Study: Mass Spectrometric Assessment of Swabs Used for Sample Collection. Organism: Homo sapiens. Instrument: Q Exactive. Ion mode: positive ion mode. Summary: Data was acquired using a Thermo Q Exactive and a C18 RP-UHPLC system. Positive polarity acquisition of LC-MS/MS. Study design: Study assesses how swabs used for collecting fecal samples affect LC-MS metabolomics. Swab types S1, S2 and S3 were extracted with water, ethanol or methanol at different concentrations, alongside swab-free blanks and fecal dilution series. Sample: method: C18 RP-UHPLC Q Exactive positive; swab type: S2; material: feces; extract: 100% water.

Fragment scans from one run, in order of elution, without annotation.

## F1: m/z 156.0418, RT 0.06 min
      m/z Abundance
 156.0421      1000
 132.9585        78
 131.9743       417
 130.0630       112
 115.9640        66
 113.9637       695
 108.9579        31
  90.9476       157
  74.0966       239
  72.9374       498

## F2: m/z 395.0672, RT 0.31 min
      m/z Abundance
 305.0351       111
 293.0358       118
 288.0259        57
 287.0244       524
 276.0266       121
 275.0246      1000
 257.0138       123
 243.0350       116
 231.0351       325
 225.0244       136
 213.0246       194
 199.0452       339
 189.0245       163
 188.0470        72
 187.0451       682
 181.0345       277
 173.0293       147
 171.0503       165
 171.0139        72
 170.0360        61
 169.0346       693
 161.0295       127
 159.0501       126
 155.0190       104
 145.0346       203
 143.0189       105
 131.0189        88
 119.0189       100

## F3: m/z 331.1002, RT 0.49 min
      m/z Abundance
 331.1003      1000
 313.1275        57
 312.1249        61
 295.1664        50
 233.0692        49
 203.0525       146
 195.1017        42
 191.0224        62
 186.1126        76
 181.0499        55
 173.0118        77
 170.0153        38
 168.1014        47
 157.1350        49
 150.0918        60
 123.0441        42
 100.0759        46
  86.0964        86
  85.9121        42
  85.0287        39
  84.0807        45
  72.0816        48
  71.0493        42
  70.0653       141

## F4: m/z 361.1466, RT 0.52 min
      m/z Abundance
 361.1471      1000
 301.1261        47
 232.0335        43
 203.0524       162
 181.0506        58
 110.9589        41
  86.0967        82

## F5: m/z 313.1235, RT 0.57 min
      m/z Abundance
 313.1257      1000
 222.0737        41
 188.2263        35
 180.0875        69
 151.0374        39
  84.0447        36
  78.9993        36
  71.8822        32
  70.0653        67
  57.0632        38

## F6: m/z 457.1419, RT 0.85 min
      m/z Abundance
 315.0444       240
 305.9396        52
 297.0393      1000
 279.0291       163
 246.0992        43
 245.0711        51
 218.8074        46
 217.0751       162
 199.0642       168

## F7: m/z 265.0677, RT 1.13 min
      m/z Abundance
 265.0676      1000
  95.1043        22
  70.0652        23

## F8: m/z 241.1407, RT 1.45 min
      m/z Abundance
 241.1408      1000
 223.0941        50
 199.0052        52
 153.0645        26
 113.9749        22
 113.0069        22
 109.1100        20
 109.0655        27
  84.9598        31

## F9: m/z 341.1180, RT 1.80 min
      m/z Abundance
 341.1189      1000
 301.1253        55
 169.0542        23
 106.9964        23
 103.0385        26
  94.1245        19
  56.0256        19

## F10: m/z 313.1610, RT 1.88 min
      m/z Abundance
 313.1622      1000
  72.9854        60

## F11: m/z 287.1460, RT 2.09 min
      m/z Abundance
 287.1452      1000
 179.8966        29
 149.0600       218
 130.0868        26
  95.0493        27

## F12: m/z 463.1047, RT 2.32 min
      m/z Abundance
 463.1049      1000
 255.2705        75
 243.0470       457
 236.0642        73
 205.0479        88
 178.0863        74
 155.1599        59
  94.8652        58
  75.0121        60
